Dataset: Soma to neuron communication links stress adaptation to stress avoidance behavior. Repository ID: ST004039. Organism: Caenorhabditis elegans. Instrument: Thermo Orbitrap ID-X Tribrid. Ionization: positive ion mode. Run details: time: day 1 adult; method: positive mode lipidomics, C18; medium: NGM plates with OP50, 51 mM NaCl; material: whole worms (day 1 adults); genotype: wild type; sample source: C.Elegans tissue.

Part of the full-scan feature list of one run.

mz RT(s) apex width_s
295.238 48 2.6e5 9
482.236 48 2.3e5 12
285.217 48 1.8e5 15
393.250 49 1.7e6 6
629.401 49 1.3e6 8
260.222 49 1.2e6 6
630.375 49 8.4e5 8
362.254 49 8.4e5 8
308.134 49 8.0e5 6
724.511 49 6.1e5 6
256.227 49 5.4e5 14
386.254 49 5.4e5 8
273.167 49 5.1e5 8
386.290 49 4.7e5 8
372.274 49 4.7e5 11
351.239 49 3.9e5 9
326.305 49 3.8e5 6
290.232 49 3.6e5 12
267.157 49 3.4e5 8
284.258 49 3.3e5 9
618.422 49 2.5e5 8
259.202 49 2.1e5 17
675.444 49 2.0e5 9
281.259 49 1.7e5 9
251.185 51 1.4e6 6
258.206 51 1.3e6 11
643.416 51 1.3e6 11
399.155 51 9.9e5 8
302.232 51 7.9e5 9
322.212 51 4.9e5 6
385.176 51 4.2e5 6
363.195 51 4.1e5 9
260.185 51 3.5e5 9
268.263 51 3.2e5 5
300.253 51 3.0e5 18
288.217 51 3.0e5 17
297.142 51 2.9e5 8
254.211 51 2.4e5 38
252.232 51 2.1e5 12
638.391 51 2.1e5 6
282.279 51 1.6e5 6
460.254 52 1.7e6 20
252.217 52 1.1e6 6
743.432 52 7.3e5 9
255.159 52 4.8e5 15
256.191 52 4.0e5 15
406.785 52 3.9e5 12
279.195 52 3.3e5 24
257.175 52 2.6e5 20
328.248 54 8.1e5 8
256.209 54 4.8e5 9
286.238 54 3.7e5 31
271.190 54 3.5e5 24
456.793 54 3.5e5 31
289.248 54 3.1e5 8
274.201 54 3.1e5 21
394.244 54 2.8e5 9
285.170 54 2.7e5 75
409.281 54 2.7e5 6
812.562 54 2.6e5 14
264.196 54 2.6e5 18
270.279 54 2.5e5 6
313.201 54 2.2e5 15
257.186 54 2.1e5 8
385.222 54 1.7e5 14
511.410 55 1.4e6 8
253.180 55 7.3e5 17
272.222 55 6.8e5 15
316.248 55 5.8e5 9
362.181 55 4.5e5 11
328.212 55 4.4e5 8
293.211 55 3.9e5 17
265.180 55 2.5e5 35
306.191 55 2.3e5 18
390.212 55 2.2e5 18
302.269 55 2.1e5 14
250.180 55 2.1e5 9
250.119 55 1.9e5 15
276.217 55 1.7e5 9
327.180 55 1.7e5 12
345.154 55 1.6e5 8
444.332 55 1.6e5 12
326.269 55 1.6e5 21
434.780 57 6.7e5 14
288.253 57 5.8e5 11
316.238 57 5.8e5 8
267.195 57 5.0e5 23
598.374 57 4.6e5 8
297.206 57 3.6e5 18
868.552 57 3.5e5 8
359.206 57 2.9e5 11
311.222 57 2.9e5 20
284.222 57 2.5e5 28
730.442 57 2.4e5 6
379.270 57 2.4e5 11
318.264 57 2.3e5 12
350.217 57 2.0e5 23
400.305 57 1.9e5 35
360.274 57 1.6e5 17
332.170 57 1.5e5 17
619.283 58 1.6e6 9
634.294 58 6.1e5 8
262.201 58 4.6e5 9
325.237 58 4.0e5 21
605.286 58 3.9e5 6
515.395 58 3.0e5 6
281.175 58 3.0e5 29
337.237 58 2.7e5 14
279.093 58 2.4e5 11
323.221 58 2.2e5 21
364.197 58 1.8e5 18
398.290 58 1.6e5 11
312.253 58 1.6e5 14
260.149 58 1.6e5 9
381.188 58 1.5e5 9
270.243 60 8.8e5 11
574.286 60 8.7e5 8
368.352 60 5.7e5 11
467.250 60 3.8e5 9
404.264 60 3.0e5 15
299.185 60 2.8e5 15
462.242 60 2.7e5 8
329.196 60 2.6e5 21
314.269 60 2.4e5 21
428.227 60 2.1e5 6
285.206 60 2.1e5 34
298.238 60 1.8e5 28
292.175 60 1.7e5 9
287.175 60 1.6e5 11
335.258 60 1.6e5 14
388.306 60 1.5e5 15
255.195 62 1.2e6 14
621.372 62 6.7e5 9
419.301 62 5.9e5 6
330.264 62 4.7e5 12
435.333 62 4.4e5 8
257.211 62 3.4e5 15
352.233 62 3.2e5 12
306.206 62 3.1e5 12
295.154 62 2.9e5 17
384.274 62 2.5e5 11
346.259 62 2.2e5 26
387.180 62 2.1e5 8
339.216 62 2.0e5 24
386.181 62 2.0e5 14
448.290 62 1.6e5 17
277.143 63 1.8e6 12
419.774 63 1.1e6 8
452.225 63 5.2e5 9
698.389 63 4.6e5 17
839.545 63 4.5e5 5
328.284 63 4.0e5 8
281.211 63 3.9e5 41
340.212 63 3.5e5 12
295.227 63 3.1e5 18
416.264 63 2.6e5 17
344.207 63 2.0e5 21
376.197 63 1.9e5 11
263.200 63 1.5e5 12
504.348 65 8.7e5 17
317.136 65 5.5e5 9
339.253 65 3.0e5 59
527.369 65 2.5e5 12
299.121 65 2.3e5 9
426.322 65 2.0e5 8
277.216 65 1.7e5 58
421.317 66 2.2e6 11
477.380 66 1.7e6 9
398.241 66 9.7e5 9
269.211 66 5.3e5 18
434.312 66 5.2e5 9
295.190 66 3.2e5 38
520.275 66 3.1e5 11
353.269 66 2.7e5 64
415.440 66 2.7e5 12
259.123 66 2.4e5 8
356.243 66 2.3e5 9
299.221 66 2.2e5 34
699.407 66 1.8e5 9
415.197 68 1.5e6 18
340.248 68 6.8e5 8
432.222 68 6.7e5 18
453.209 68 4.8e5 12
463.801 68 4.0e5 9
812.445 68 3.9e5 6
415.180 68 3.8e5 14
485.238 68 3.2e5 9
415.246 68 3.0e5 15
297.133 68 2.8e5 23
432.207 68 2.3e5 11
428.337 68 1.9e5 11
462.306 68 1.6e5 17
448.254 69 1.3e6 14
269.175 69 6.0e5 34
279.122 69 6.0e5 12
502.265 69 5.4e5 15
358.222 69 4.2e5 14
513.180 69 2.6e5 14
530.296 69 2.2e5 11
353.232 69 1.9e5 41
